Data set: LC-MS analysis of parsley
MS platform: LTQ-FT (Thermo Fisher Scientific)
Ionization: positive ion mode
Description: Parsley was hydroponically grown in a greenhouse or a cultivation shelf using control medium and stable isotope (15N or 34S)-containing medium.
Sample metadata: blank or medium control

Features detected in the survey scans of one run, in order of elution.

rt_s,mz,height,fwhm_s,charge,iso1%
4522,502.6241,7.3e3,15,-,-
4522,254.0878,4.9e3,23,-,-
4524,614.2850,1.2e4,9,-,-
4524,345.2818,4.7e3,21,-,-
4524,789.7921,4.2e3,17,-,-
4529,691.0816,1.3e4,28,-,-
4529,789.8031,7.5e3,28,-,-
4529,394.9064,5.5e3,11,-,-
4529,425.2839,4.9e3,28,-,-
4529,368.5810,4.7e3,13,-,-
4531,614.2903,1.2e4,8,-,-
4531,325.2555,5.0e3,32,-,-
4533,552.8739,1.4e4,32,-,-
4533,394.9148,5.6e3,26,-,-
4533,198.1847,4.4e3,32,-,-
4533,425.2933,4.3e3,51,-,-
4535,614.2982,1.6e4,57,-,-
4535,502.6122,9.7e3,30,-,-
4535,460.7309,5.3e3,68,-,-
4535,921.4434,5.1e3,8,-,-
4535,344.3158,4.1e3,10,-,-
4537,324.2068,9.4e3,17,-,-
4537,502.6170,8.8e3,28,-,-
4537,614.3228,8.0e3,13,-,-
4537,359.2610,6.1e3,23,-,-
4537,664.4566,4.2e3,76,-,-
4541,327.2712,1.6e4,138,-,-
4541,1105.7213,5.6e3,45,-,-
4541,368.5850,4.6e3,40,-,-
4543,614.2905,1.4e4,34,-,-
4545,502.6248,8.8e3,30,-,-
4545,1105.7533,6.1e3,26,-,-
4550,614.3172,1.5e4,26,-,-
4550,394.9225,5.2e3,30,-,-
4552,789.8148,7.6e3,25,-,-
4552,460.7341,4.4e3,30,-,-
4554,1348.9181,5.0e3,45,-,-
4556,552.8992,1.0e4,23,-,-
4560,552.8889,1.3e4,26,-,-
4560,359.2608,6.5e3,8,-,-
4560,357.2452,4.2e3,30,-,-
4562,1382.1300,6.9e3,23,-,-
4562,249.2060,4.8e3,44,-,-
4564,552.8644,1.2e4,32,-,-
4564,502.6037,8.3e3,17,-,-
4564,512.2724,6.4e3,21,-,-
4564,614.2753,4.8e3,13,-,-
4567,341.2504,1.6e4,15,1,24
4569,552.9184,1.2e4,13,-,-
4569,614.3382,5.0e3,27,-,-
4569,325.2555,5.0e3,28,-,-
4571,502.6198,1.0e4,21,-,-
4571,394.9157,7.2e3,27,-,-
4571,425.2934,5.3e3,19,-,-
4571,368.5901,4.7e3,25,-,-
4573,327.2712,1.6e4,36,-,-
4573,341.2504,1.6e4,13,-,-
4573,552.8819,1.4e4,21,-,-
4573,359.2609,7.3e3,34,-,-
4573,198.1852,5.3e3,38,-,-
4575,921.4410,4.8e3,23,-,-
4579,402.3576,1.4e4,17,1,24
4579,381.2429,1.1e4,142,-,-
4579,512.2725,6.4e3,19,-,-
4579,325.2556,4.1e3,25,-,-
4584,552.9055,5.3e3,32,-,-
4586,614.3193,1.6e4,34,-,-
4586,552.8898,1.5e4,17,-,-
4586,789.8378,7.5e3,15,-,-
4586,198.1847,4.2e3,40,-,-
4588,691.1085,1.3e4,23,-,-
4588,502.6293,1.0e4,10,-,-
4588,789.8309,7.3e3,19,-,-
4588,1382.1662,6.5e3,27,-,-
4588,394.9256,5.6e3,10,-,-
4588,368.5976,5.0e3,10,-,-
4588,383.2584,4.6e3,57,-,-
4588,460.7450,4.5e3,12,-,-
4592,327.2712,1.7e4,38,-,-
4592,324.2068,1.2e4,40,-,-
4592,198.1852,5.8e3,70,-,-
4594,614.2964,1.4e4,9,-,-
4594,552.8688,1.3e4,9,-,-
4594,502.6098,8.8e3,11,-,-
4594,1105.7036,6.7e3,13,-,-
4596,502.5985,9.6e3,11,-,-
4596,789.7845,8.3e3,6,-,-
4598,502.6259,1.0e4,19,-,-
4601,394.9194,6.3e3,17,-,-
4601,368.5923,5.5e3,17,-,-
4601,327.0074,4.1e3,15,-,-
4603,614.3088,1.7e4,15,-,-
4603,552.8793,1.4e4,11,-,-
4603,502.6186,1.0e4,11,-,-
4603,460.7396,4.8e3,21,-,-
4603,425.2945,4.3e3,13,-,-
4607,383.2585,4.1e3,28,-,-
4609,327.0079,5.2e3,19,-,-
4609,368.5985,4.1e3,63,-,-
4611,329.0049,6.4e3,15,-,-
4615,614.3264,1.5e4,17,-,-
4615,552.8946,1.4e4,25,-,-
4615,691.1183,1.2e4,21,-,-
4615,502.6329,8.6e3,21,-,-
4615,789.8424,7.0e3,28,-,-
4615,1105.7602,5.4e3,17,-,-
4615,394.9303,5.2e3,32,-,-
4615,460.7477,4.7e3,25,-,-
4615,394.9359,4.1e3,21,-,-
4615,425.3117,4.1e3,10,-,-
4619,614.3399,1.4e4,15,-,-
4619,552.9070,1.2e4,23,-,-
4619,502.6428,7.8e3,19,-,-
4619,359.2610,6.9e3,30,-,-
4619,614.3494,5.7e3,13,-,-
4619,552.9197,5.5e3,11,-,-
4619,502.6519,4.2e3,13,-,-
4622,614.3079,1.7e4,34,-,-
4622,552.8814,1.5e4,15,-,-
4622,502.6205,1.1e4,6,-,-
4622,1105.7390,7.8e3,19,-,-
4622,254.0891,6.3e3,17,-,-
4622,271.1882,4.0e3,13,-,-
4624,324.2069,1.1e4,49,1,26
4624,1348.9185,5.0e3,47,-,-
4626,614.3330,9.5e3,6,-,-
4626,552.9001,7.5e3,6,-,-
4626,552.9119,5.6e3,11,-,-
4630,614.3129,1.5e4,34,-,-
4632,552.8825,1.6e4,17,-,-
4632,691.0985,1.3e4,11,-,-
4632,394.9163,7.8e3,17,-,-
4635,789.8241,8.7e3,45,-,-
4635,425.2967,5.5e3,34,-,-
4637,614.3360,1.4e4,8,-,-
4637,789.8581,6.7e3,8,-,-
4643,614.2988,1.5e4,30,-,-
4643,691.0850,1.3e4,19,-,-
4643,552.8731,1.3e4,11,-,-
4643,502.6117,9.0e3,13,-,-
4643,1105.7195,6.4e3,11,-,-
4643,394.9117,4.9e3,17,-,-
4645,325.2555,5.4e3,57,-,-
4645,425.2887,4.5e3,17,1,35
4647,345.2816,4.1e3,32,-,-
4649,342.2538,5.1e3,47,-,-
4649,328.2746,4.4e3,59,-,-
4649,249.2060,4.1e3,38,-,-
4654,376.2878,5.0e3,6,-,-
4656,324.2068,1.1e4,32,-,-
4656,325.2555,5.4e3,19,-,-
4658,664.4567,6.7e3,97,-,-
4658,254.0891,5.8e3,15,-,-
4660,425.3039,4.4e3,25,-,-
4662,343.2662,1.4e4,144,1,27
4662,552.8985,5.5e3,17,-,-
4662,681.4831,5.3e3,112,-,-
4664,383.2585,4.9e3,51,-,-
4666,1105.7478,6.9e3,25,-,-
4668,614.3203,1.7e4,30,-,-
4668,552.8899,1.5e4,36,-,-
4668,691.1078,1.3e4,25,-,-
4668,502.6282,1.0e4,28,-,-
4668,1382.1585,8.1e3,34,-,-
4668,394.9237,5.9e3,42,-,-
4668,921.4639,5.7e3,28,-,-
4668,368.5957,4.6e3,49,-,-
4670,460.7433,5.4e3,25,-,-
4673,552.8732,1.1e4,19,-,-
4675,614.2953,1.6e4,23,-,-
4675,552.8656,1.5e4,11,-,-
4675,502.6066,9.8e3,11,-,-
4675,394.9077,6.5e3,15,-,-
4675,460.7240,5.3e3,13,-,-
4675,921.4391,5.0e3,15,-,-
4675,342.2536,4.4e3,21,-,-
4677,614.3039,1.6e4,13,-,-
4677,691.0931,1.4e4,30,-,-
4677,789.8144,7.6e3,15,-,-
4677,394.9148,5.6e3,15,-,-
4677,425.2913,4.6e3,8,-,-
4679,198.1851,4.8e3,23,-,-
4685,324.2068,1.0e4,11,-,-
4685,345.2817,4.2e3,36,-,-
4687,325.2555,5.6e3,38,-,-
4687,460.7375,5.6e3,30,-,-
4689,1382.1691,7.2e3,13,-,-
4689,394.9271,5.9e3,21,-,-
4689,1348.9181,5.2e3,40,-,-
4689,254.0892,5.2e3,34,-,-
4692,552.8905,1.6e4,23,-,-
4692,691.1090,1.4e4,23,-,-
4692,789.8352,8.3e3,19,-,-
4692,1105.7480,5.8e3,19,-,-
4692,368.5985,5.2e3,25,-,-
4692,425.3055,5.0e3,13,-,-
4694,614.3313,8.9e3,15,-,-
4696,324.2069,1.1e4,43,-,-
4696,394.9175,5.6e3,21,-,-
4696,368.5896,4.5e3,23,-,-
4698,614.3071,1.6e4,19,-,-
4698,502.6193,1.0e4,55,-,-
4698,383.2585,4.5e3,32,-,-
4698,271.1878,4.1e3,42,-,-
4700,343.2662,1.5e4,43,1,21
4700,789.8013,6.3e3,21,-,-
4702,691.0694,9.1e3,15,-,-
4702,552.8547,5.2e3,6,-,-
4707,789.8180,9.1e3,25,-,-
4707,328.2746,4.2e3,61,-,-
4707,425.2871,4.2e3,15,-,-
4709,325.2556,5.6e3,13,-,-
4711,614.3432,8.9e3,6,-,-
4713,552.8962,1.5e4,17,-,-
4713,552.8870,1.1e4,19,-,-
4713,789.8298,6.3e3,17,-,-
4713,254.0891,5.6e3,13,-,-
4715,614.3274,1.7e4,19,-,-
4715,691.1159,1.4e4,13,-,-
4717,359.2610,7.8e3,140,-,-
4717,198.1852,4.6e3,49,-,-
4719,394.9348,5.1e3,13,-,-
4726,614.3097,1.5e4,17,-,-
4726,552.8700,1.3e4,17,-,-
4726,552.8796,1.3e4,11,-,-
4726,789.8141,7.2e3,15,-,-
4726,1105.7138,5.8e3,6,-,-
4726,394.9089,5.3e3,17,-,-
4726,383.2585,4.9e3,19,-,-
4728,789.7997,7.5e3,6,-,-
4728,325.2555,5.4e3,19,-,-
4728,376.2873,4.6e3,21,-,-
4730,614.2775,9.3e3,13,-,-
4730,552.8521,8.5e3,13,-,-
4730,254.0891,5.1e3,19,-,-
4730,886.5006,4.1e3,25,-,-
4732,345.2818,4.6e3,13,-,-
4734,343.2661,1.5e4,36,-,-
4734,614.3237,1.1e4,8,-,-
4734,324.2069,1.0e4,30,-,-
4734,789.8351,7.1e3,11,-,-
4734,198.1850,6.0e3,17,-,-
4736,368.5992,4.1e3,15,-,-
4738,1382.1801,7.8e3,23,-,-
4738,394.9265,6.1e3,32,-,-
4738,345.2818,4.3e3,34,-,-
4740,789.8460,8.7e3,21,-,-
4740,1105.7641,7.2e3,15,-,-
4740,325.2555,5.6e3,13,-,-
4740,921.4778,5.4e3,15,-,-
4742,614.3287,1.7e4,13,-,-
4742,552.8982,1.6e4,21,-,-
4742,691.1171,1.4e4,19,-,-
4742,502.6370,1.0e4,17,-,-
4742,394.9314,6.5e3,15,-,-
4742,460.7504,5.5e3,15,-,-
4742,368.6027,5.2e3,17,-,-
4745,552.9169,4.2e3,11,-,-
4749,614.2962,8.5e3,15,-,-
4751,691.0651,1.1e4,15,-,-
4751,502.5964,7.7e3,6,-,-
4751,376.2874,4.8e3,23,-,-
4753,552.8902,1.5e4,11,-,-
4753,502.6257,1.0e4,32,-,-
4753,789.8272,8.1e3,13,-,-
4753,1348.9183,5.7e3,49,-,-
4753,460.7415,5.0e3,23,-,-
4755,323.2397,5.1e3,38,-,-
4760,614.3021,1.6e4,17,-,-
4760,552.8731,1.4e4,21,-,-
4760,512.2725,1.1e4,46,1,26
4760,842.4744,6.5e3,23,1,51
4760,425.2907,5.1e3,44,-,-
4760,368.5867,5.0e3,44,-,-
4762,789.8128,8.0e3,19,-,-
4762,921.4356,5.6e3,17,-,-
4762,198.1851,5.3e3,51,-,-
4762,425.2870,5.1e3,19,-,-
4762,460.7291,4.9e3,21,-,-
4764,614.2863,9.2e3,32,-,-
4764,325.2552,6.2e3,21,-,-
4766,789.8051,7.8e3,19,-,-
4768,552.8814,1.5e4,32,-,-
4768,1382.1281,8.0e3,21,-,-
4768,1105.7178,6.4e3,36,-,-
4768,394.9157,5.8e3,32,-,-
4768,249.2060,4.4e3,36,-,-
4770,708.5112,5.2e3,74,-,-
4770,921.4511,5.1e3,32,-,-
4770,271.1878,4.3e3,13,-,-
4772,552.8976,1.2e4,11,-,-
4772,325.2555,6.6e3,27,-,-
4772,1105.7672,5.3e3,11,-,-
4774,614.3308,1.1e4,19,-,-
4774,1382.1690,7.6e3,8,-,-
4774,342.2539,5.1e3,28,-,-
4776,298.3461,4.6e3,13,-,-
4776,344.2693,4.3e3,25,-,-
4779,614.3234,1.5e4,15,-,-
4779,287.0465,4.1e3,11,-,-
4781,552.8700,1.5e4,8,-,-
4781,383.2585,6.1e3,88,-,-
4781,517.5940,4.1e3,433,-,-
4783,614.2971,1.7e4,10,-,-
4783,552.8618,1.1e4,13,-,-
4783,502.6045,7.4e3,10,-,-
4783,394.9097,6.0e3,10,-,-
4783,328.2746,5.6e3,51,-,-
4787,343.2661,1.6e4,25,-,-
4787,345.2816,4.1e3,21,-,-
4789,552.8740,1.5e4,17,-,-
4789,376.2875,4.7e3,38,-,-
4789,254.0893,4.3e3,25,-,-
4791,614.3121,1.7e4,48,-,-
4791,342.2537,5.7e3,21,-,-
4791,798.4470,5.6e3,15,1,48
4793,325.2555,6.9e3,40,-,-
4793,271.1878,4.1e3,40,-,-
4795,614.3204,1.6e4,6,-,-
4795,502.6278,9.2e3,17,-,-
4795,314.3412,6.0e3,10,-,-
4797,614.3311,1.7e4,6,-,-
4797,552.8993,1.5e4,6,-,-
4797,691.1169,1.4e4,15,-,-
4797,324.2068,1.1e4,53,-,-
4797,502.6397,1.0e4,11,-,-
4797,460.7498,5.4e3,13,-,-
4797,552.9087,4.6e3,29,-,-
4797,425.3116,4.4e3,6,-,-
4797,614.3447,4.3e3,11,-,-
4797,394.9275,4.2e3,15,-,-
4799,374.3618,5.3e3,11,-,-
4808,328.2745,6.1e3,32,-,-
4808,198.1850,5.9e3,23,-,-
4810,552.8562,1.1e4,13,-,-
4810,691.0706,1.1e4,13,-,-
4810,502.5977,7.5e3,15,-,-
4812,345.2817,4.1e3,17,-,-
4814,789.8199,8.6e3,15,-,-
4814,1105.7205,7.1e3,11,-,-
4814,921.4545,6.1e3,44,-,-
4816,552.8765,1.5e4,42,-,-
4816,394.9153,6.8e3,17,-,-
4816,460.7328,6.1e3,29,-,-
4816,754.4214,5.6e3,19,-,-
4818,691.0828,1.5e4,32,-,-
4818,789.8049,8.0e3,25,-,-
4818,271.1878,4.6e3,43,-,-
4821,614.2950,1.7e4,8,-,-
4821,552.8675,1.4e4,8,-,-
4821,502.6078,1.1e4,13,-,-
4821,1382.1150,7.2e3,17,-,-
4821,394.9095,6.6e3,27,-,-
4821,460.7262,5.7e3,29,-,-
4821,342.2538,5.3e3,21,-,-
4821,376.2876,5.1e3,79,-,-
4821,425.2854,5.0e3,8,-,-
4821,614.2753,4.4e3,19,-,-
4823,440.4096,9.2e3,17,1,45
4823,323.2398,4.9e3,38,-,-
4827,552.8819,1.4e4,43,-,-
4827,394.9209,5.1e3,28,-,-
4827,382.2455,4.5e3,21,-,-
4829,328.2744,5.1e3,28,-,-
4831,614.3245,9.2e3,6,-,-
4831,394.9147,6.3e3,13,-,-
4831,342.2536,5.7e3,41,-,-
4831,254.0891,4.0e3,38,-,-
4833,614.3395,1.5e4,8,-,-
4833,552.9052,1.3e4,11,-,-
4833,343.2661,9.9e3,26,-,-
4833,502.6423,7.6e3,13,-,-
4835,324.2069,9.9e3,8,-,-
4835,1348.9188,5.0e3,34,-,-
4835,425.2888,4.7e3,26,-,-
4837,502.6297,8.9e3,13,-,-
4837,345.2817,4.3e3,39,-,-
4837,886.5004,4.1e3,26,-,-
4842,789.8148,7.5e3,26,-,-
4842,368.5917,4.5e3,51,-,-
4844,614.3106,1.6e4,45,-,-
4844,691.0963,1.4e4,37,-,-
4846,1105.7317,6.2e3,30,-,-
4846,425.2918,5.2e3,16,-,-
4846,368.5879,5.1e3,11,-,-
4849,359.2609,8.9e3,85,-,-
4851,921.4477,5.4e3,24,-,-
4853,324.2070,9.9e3,18,1,28
4853,343.2661,9.8e3,30,-,-
4853,323.2400,4.1e3,22,-,-
4855,394.9219,4.3e3,13,-,-
4857,614.2931,1.1e4,17,-,-
4857,552.8661,1.0e4,13,-,-
4857,691.0768,9.6e3,9,-,-
4857,359.2609,7.9e3,13,1,32
4857,653.5347,4.3e3,37,-,-
4859,323.2400,4.3e3,10,-,-
4861,552.8906,1.0e4,23,-,-
4861,691.1120,8.9e3,17,-,-
4861,502.6351,6.6e3,13,-,-
